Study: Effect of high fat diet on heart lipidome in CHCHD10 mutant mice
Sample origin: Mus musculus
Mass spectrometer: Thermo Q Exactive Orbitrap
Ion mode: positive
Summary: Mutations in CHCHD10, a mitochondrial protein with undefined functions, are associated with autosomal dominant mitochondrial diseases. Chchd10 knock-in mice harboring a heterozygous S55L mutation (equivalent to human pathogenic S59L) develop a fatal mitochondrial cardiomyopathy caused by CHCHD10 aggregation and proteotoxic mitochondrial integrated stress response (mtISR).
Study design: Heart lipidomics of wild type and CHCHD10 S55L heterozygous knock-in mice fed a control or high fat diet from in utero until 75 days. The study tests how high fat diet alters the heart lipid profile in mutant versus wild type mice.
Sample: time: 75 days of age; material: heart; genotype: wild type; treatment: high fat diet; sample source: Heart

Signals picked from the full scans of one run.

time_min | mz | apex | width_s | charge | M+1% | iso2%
8.37 | 546.3529 | 3.4e6 | 8 | 1 | 30 | 5
8.37 | 907.3495 | 3.1e6 | 10 | 1 | 60 | 22
8.37 | 986.4882 | 2.5e6 | 8 | 1 | 66 | 21
8.37 | 972.4727 | 1.5e6 | 8 | 1 | 69 | 21
8.37 | 411.1818 | 6.9e5 | 10 | 1 | 29 | -
8.37 | 361.1670 | 6.3e5 | 10 | 1 | 22 | 37
8.37 | 562.3269 | 4.6e5 | 14 | 1 | 29 | -
8.39 | 418.2161 | 7.4e5 | 10 | 1 | 28 | -
8.39 | 640.4992 | 4.2e5 | 9 | 1 | 35 | -
8.41 | 359.1667 | 3.9e5 | 10 | - | - | -
8.41 | 846.5634 | 3.8e5 | 11 | 1 | 43 | 18
8.43 | 564.4468 | 2.9e6 | 9 | 1 | 33 | 7
8.43 | 386.3255 | 1.2e6 | 13 | 1 | 24 | -
8.45 | 757.6479 | 9.1e5 | 8 | 1 | 54 | 12
8.45 | 773.6221 | 3.5e5 | 9 | 1 | 57 | -
8.47 | 448.2962 | 4.4e5 | 11 | 1 | 26 | -
8.47 | 595.2709 | 3.9e5 | 13 | 1 | 28 | -
8.49 | 931.6506 | 2.5e6 | 8 | 1 | 50 | 15
8.49 | 953.6326 | 1.4e6 | 8 | 1 | 56 | 14
8.49 | 504.2848 | 1.2e6 | 8 | 1 | 23 | 11
8.49 | 975.6146 | 7.8e5 | 8 | 1 | 50 | 15
8.49 | 526.2670 | 4.3e5 | 12 | 1 | 27 | -
8.51 | 510.2931 | 2.8e6 | 12 | 1 | 26 | 4
8.55 | 492.3447 | 9.3e5 | 10 | 1 | 29 | 6
8.59 | 596.4734 | 3.5e5 | 10 | 1 | 38 | -
8.61 | 520.4215 | 1.7e6 | 9 | 1 | 29 | 6
8.65 | 589.3652 | 5.8e5 | 12 | 1 | 37 | 6
8.65 | 567.3836 | 4.8e5 | 11 | 1 | 35 | -
8.67 | 496.3402 | 1.5e6 | 16 | 1 | 26 | 5
8.69 | 326.3783 | 2.2e6 | 13 | 1 | 24 | 3
8.73 | 468.3463 | 9.1e5 | 9 | 1 | 24 | 5
8.73 | 518.3224 | 6.1e5 | 13 | 1 | 27 | -
8.75 | 408.3086 | 3.3e6 | 8 | 1 | 26 | 4
8.75 | 546.3536 | 3.1e6 | 11 | 1 | 31 | 5
8.75 | 312.3626 | 1.9e6 | 11 | 1 | 23 | 3
8.75 | 424.2825 | 1.4e6 | 8 | 1 | 23 | 6
8.75 | 362.3031 | 5.9e5 | 8 | 1 | 24 | -
8.75 | 628.1955 | 5.6e5 | 12 | 1 | 60 | 42
8.75 | 490.3281 | 4.8e5 | 9 | 1 | 28 | -
8.75 | 266.1728 | 4.7e5 | 8 | 1 | 17 | -
8.75 | 822.5645 | 3.9e5 | 11 | 1 | 55 | 16
8.77 | 508.4366 | 2.0e6 | 10 | 1 | 34 | 11
8.77 | 394.2167 | 1.2e6 | 11 | 1 | 26 | -
8.79 | 552.4029 | 1.0e6 | 13 | 1 | 34 | -
8.79 | 337.1673 | 8.0e5 | 11 | 1 | 18 | 40
8.79 | 574.3847 | 6.3e5 | 10 | 1 | 30 | -
8.79 | 523.3607 | 3.8e5 | 11 | - | - | -
8.83 | 539.3496 | 2.7e6 | 9 | 1 | 30 | 3
8.83 | 517.3677 | 1.5e6 | 9 | 1 | 30 | 4
8.83 | 387.3041 | 1.0e6 | 9 | 1 | 25 | -
8.83 | 476.3951 | 5.7e5 | 9 | 1 | 30 | -
8.83 | 555.3235 | 3.5e5 | 9 | 1 | 33 | -
8.87 | 500.4314 | 6.2e5 | 10 | 1 | 34 | 7
8.96 | 565.3652 | 5.2e6 | 10 | 1 | 31 | 5
8.96 | 543.3834 | 4.6e6 | 10 | 1 | 35 | 5
8.96 | 413.3200 | 2.7e6 | 10 | 1 | 25 | 4
8.96 | 581.3391 | 9.1e5 | 10 | 1 | 31 | 10
9.04 | 786.5971 | 4.4e5 | 11 | 1 | 42 | -
9.08 | 470.4210 | 6.2e5 | 11 | 1 | 30 | 5
9.10 | 334.3106 | 7.3e5 | 10 | 1 | 26 | -
9.10 | 806.5700 | 3.9e5 | 9 | 1 | 50 | -
9.10 | 810.6015 | 3.7e5 | 9 | 1 | 46 | 19
9.16 | 552.4030 | 6.8e6 | 11 | 1 | 31 | 6
9.16 | 578.4185 | 6.0e5 | 10 | 1 | 32 | 8
9.16 | 651.3808 | 4.2e5 | 14 | 1 | 36 | 7
9.19 | 574.3847 | 8.3e5 | 11 | 1 | 30 | 5
9.21 | 925.5208 | 2.9e6 | 10 | 1 | 52 | 15
9.21 | 337.2737 | 8.4e5 | 12 | 1 | 25 | -
9.21 | 969.4846 | 7.0e5 | 11 | 1 | 51 | -
9.21 | 942.5476 | 5.1e5 | 10 | 1 | 54 | 15
9.21 | 742.5679 | 4.9e5 | 10 | 1 | 43 | 10
9.23 | 947.5026 | 1.7e6 | 10 | 1 | 51 | 17
9.27 | 569.3990 | 1.5e6 | 9 | 1 | 35 | 6
9.27 | 591.3809 | 1.4e6 | 10 | 1 | 33 | 6
9.27 | 439.3356 | 7.6e5 | 9 | 1 | 28 | 3
9.31 | 511.2835 | 4.0e5 | 10 | 1 | 30 | -
9.33 | 552.3104 | 3.5e5 | 10 | 1 | 28 | -
9.37 | 470.4210 | 9.0e5 | 12 | 1 | 30 | 5
9.39 | 698.5420 | 6.5e5 | 11 | 1 | 41 | 10
9.51 | 947.5019 | 4.9e6 | 11 | 1 | 51 | 15
9.51 | 969.4839 | 1.7e6 | 11 | 1 | 49 | 16
9.51 | 907.5100 | 1.5e6 | 11 | 1 | 48 | 14
9.51 | 337.2736 | 1.5e6 | 11 | 1 | 23 | 3
9.51 | 942.5469 | 1.4e6 | 10 | 1 | 50 | 16
9.51 | 569.4354 | 9.9e5 | 10 | 1 | 41 | 8
9.51 | 963.4717 | 6.9e5 | 11 | 1 | 48 | 20
9.51 | 991.4662 | 6.4e5 | 11 | 1 | 49 | 15
9.51 | 985.4531 | 4.7e5 | 11 | 1 | 50 | 17
9.51 | 604.4726 | 4.6e5 | 10 | 1 | 50 | 9
9.51 | 632.5048 | 4.1e5 | 10 | 1 | 51 | 11
9.53 | 328.3209 | 2.1e6 | 10 | 1 | 22 | 2
9.55 | 368.4252 | 1.0e6 | 15 | 1 | 28 | 4
9.59 | 654.5157 | 7.4e5 | 10 | 1 | 39 | 9
9.59 | 510.3560 | 5.1e5 | 10 | 1 | 28 | 5
9.78 | 679.4118 | 9.3e5 | 12 | 1 | 40 | 10
9.78 | 701.3936 | 4.1e5 | 11 | 1 | 40 | 11
9.80 | 653.3959 | 1.2e6 | 11 | 1 | 34 | 9
9.80 | 675.3778 | 5.9e5 | 10 | 1 | 35 | -
9.82 | 947.5015 | 6.2e6 | 11 | 1 | 51 | 15
9.82 | 907.5098 | 2.9e6 | 11 | 1 | 52 | 17
